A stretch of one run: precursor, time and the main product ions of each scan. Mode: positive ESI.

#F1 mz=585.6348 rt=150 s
106.048 | 148
129.100 | 183
275.147 | 144
283.150 | 225
284.155 | 109
286.192 | 144
323.146 | 116
365.134 | 151
506.036 | 113
585.635 | 1000

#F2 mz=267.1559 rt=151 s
135.045 | 71
169.012 | 66
178.123 | 74
187.113 | 69
200.068 | 80
205.119 | 117
209.120 | 129
250.082 | 177
265.137 | 200
267.154 | 1000

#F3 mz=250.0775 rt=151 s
107.047 | 213
115.037 | 128
116.105 | 95
149.097 | 186
152.995 | 101
192.059 | 108
202.072 | 101
231.115 | 98
247.104 | 95
250.075 | 1000

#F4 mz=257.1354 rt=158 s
99.042 | 98
111.080 | 183
119.087 | 81
169.056 | 73
173.088 | 76
174.081 | 79
177.087 | 70
177.127 | 73
255.083 | 90
257.133 | 1000

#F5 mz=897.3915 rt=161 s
181.047 | 372
182.052 | 130
187.076 | 134
219.101 | 241
249.108 | 759
251.125 | 165
267.120 | 1000
279.135 | 153
343.102 | 153
344.106 | 134

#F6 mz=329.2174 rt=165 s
105.032 | 58
149.058 | 284
155.105 | 39
175.117 | 56
270.167 | 38
277.109 | 48
297.170 | 33
312.191 | 41
327.213 | 53
329.216 | 1000

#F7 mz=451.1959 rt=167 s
155.069 | 142
167.068 | 208
175.072 | 140
205.085 | 142
207.066 | 146
229.104 | 156
329.135 | 228
347.147 | 1000
348.151 | 288
421.187 | 641

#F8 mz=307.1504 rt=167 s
105.033 | 115
127.079 | 94
135.028 | 87
137.055 | 101
181.048 | 194
233.025 | 97
289.140 | 146
291.157 | 104
305.140 | 125
307.150 | 1000

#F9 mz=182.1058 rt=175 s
101.092 | 20
107.069 | 105
131.034 | 23
145.015 | 35
154.075 | 51
157.051 | 21
163.132 | 1000
164.135 | 63
182.105 | 408

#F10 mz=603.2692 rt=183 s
209.047 | 252
227.057 | 419
228.060 | 42
245.069 | 380
246.071 | 64
263.079 | 173
415.162 | 1000
416.165 | 176
417.165 | 57
433.174 | 54

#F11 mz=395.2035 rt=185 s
123.076 | 83
133.083 | 83
195.127 | 86
201.107 | 92
234.068 | 80
235.126 | 86
270.098 | 89
318.170 | 92
393.189 | 134
395.202 | 1000

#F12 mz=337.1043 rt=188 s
151.115 | 46
191.108 | 48
193.088 | 48
281.189 | 59
284.164 | 90
301.158 | 66
304.150 | 48
317.179 | 84
335.179 | 208
337.103 | 1000

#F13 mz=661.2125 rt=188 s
151.036 | 183
177.052 | 224
181.048 | 1000
182.050 | 289
319.115 | 219
319.149 | 244
325.091 | 199
343.103 | 199
344.103 | 215
365.134 | 305

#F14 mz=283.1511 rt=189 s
153.067 | 61
165.069 | 109
181.063 | 61
182.067 | 67
193.061 | 80
199.093 | 96
253.085 | 266
254.083 | 136
267.151 | 71
283.149 | 1000

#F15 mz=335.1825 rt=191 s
138.065 | 93
147.043 | 122
149.059 | 198
150.063 | 85
201.081 | 87
265.174 | 82
317.173 | 157
333.166 | 93
333.200 | 79
335.183 | 1000

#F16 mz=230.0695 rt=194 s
105.032 | 281
106.036 | 86
145.015 | 33
149.058 | 1000
150.062 | 144
197.008 | 59
211.095 | 518
212.098 | 141
215.025 | 39
230.069 | 543

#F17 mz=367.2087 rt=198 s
135.079 | 49
167.070 | 59
251.125 | 240
291.150 | 55
293.135 | 92
309.168 | 149
310.168 | 65
365.134 | 1000
365.190 | 111
367.207 | 707

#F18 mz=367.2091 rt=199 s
195.095 | 52
251.122 | 227
265.137 | 47
291.155 | 76
293.135 | 110
309.164 | 102
349.197 | 52
365.134 | 1000
365.188 | 120
367.208 | 635

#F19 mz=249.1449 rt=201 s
120.087 | 73
131.041 | 83
139.952 | 77
147.083 | 77
147.942 | 80
173.075 | 73
177.053 | 73
188.158 | 89
212.073 | 77
249.145 | 1000

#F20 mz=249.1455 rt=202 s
131.084 | 64
147.111 | 66
155.035 | 55
181.073 | 64
199.070 | 85
205.099 | 64
209.069 | 85
215.142 | 57
239.094 | 57
249.145 | 1000

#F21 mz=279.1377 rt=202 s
105.033 | 112
199.072 | 112
211.074 | 371
212.075 | 153
225.089 | 137
226.094 | 161
232.165 | 155
237.090 | 147
238.091 | 161
279.135 | 1000

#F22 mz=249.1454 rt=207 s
129.068 | 56
133.102 | 71
178.033 | 48
179.080 | 48
198.020 | 54
217.041 | 69
225.057 | 48
236.063 | 48
247.125 | 71
249.143 | 1000

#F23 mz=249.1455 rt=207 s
113.060 | 69
117.069 | 52
123.079 | 59
131.050 | 50
175.032 | 56
217.046 | 94
229.036 | 49
233.150 | 64
247.127 | 66
249.144 | 1000

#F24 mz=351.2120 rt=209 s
111.042 | 118
155.031 | 77
171.064 | 97
181.133 | 92
217.065 | 67
225.110 | 84
265.142 | 82
349.163 | 84
349.200 | 131
351.213 | 1000

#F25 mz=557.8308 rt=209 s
133.085 | 142
159.102 | 138
177.114 | 165
197.081 | 142
209.119 | 169
546.841 | 195
549.312 | 138
555.354 | 414
555.846 | 383
557.828 | 1000

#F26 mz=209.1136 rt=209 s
105.032 | 368
135.082 | 112
145.029 | 130
149.058 | 1000
149.097 | 158
150.063 | 130
153.091 | 137
167.048 | 116
207.061 | 112
209.113 | 330

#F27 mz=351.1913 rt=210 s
109.062 | 242
118.082 | 180
159.117 | 236
171.064 | 236
181.130 | 559
201.095 | 186
267.052 | 224
335.216 | 224
349.161 | 342
349.196 | 1000

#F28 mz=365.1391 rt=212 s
117.994 | 20
163.070 | 29
211.067 | 20
223.132 | 28
243.097 | 42
249.144 | 26
281.152 | 26
363.172 | 63
363.257 | 31
365.135 | 1000

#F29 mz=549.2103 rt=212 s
153.053 | 162
174.067 | 154
216.073 | 154
307.091 | 371
321.111 | 158
337.103 | 1000
339.118 | 552
340.125 | 270
359.142 | 154
370.140 | 158

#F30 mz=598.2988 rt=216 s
98.981 | 75
124.999 | 195
184.071 | 578
185.072 | 100
191.104 | 63
245.137 | 77
359.146 | 57
595.346 | 72
596.356 | 55
598.295 | 1000

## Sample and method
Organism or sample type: Homo sapiens
Acquired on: maXis
Study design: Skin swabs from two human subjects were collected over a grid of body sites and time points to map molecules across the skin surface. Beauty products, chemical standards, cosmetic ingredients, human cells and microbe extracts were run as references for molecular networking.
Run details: material: skin swab
Dataset: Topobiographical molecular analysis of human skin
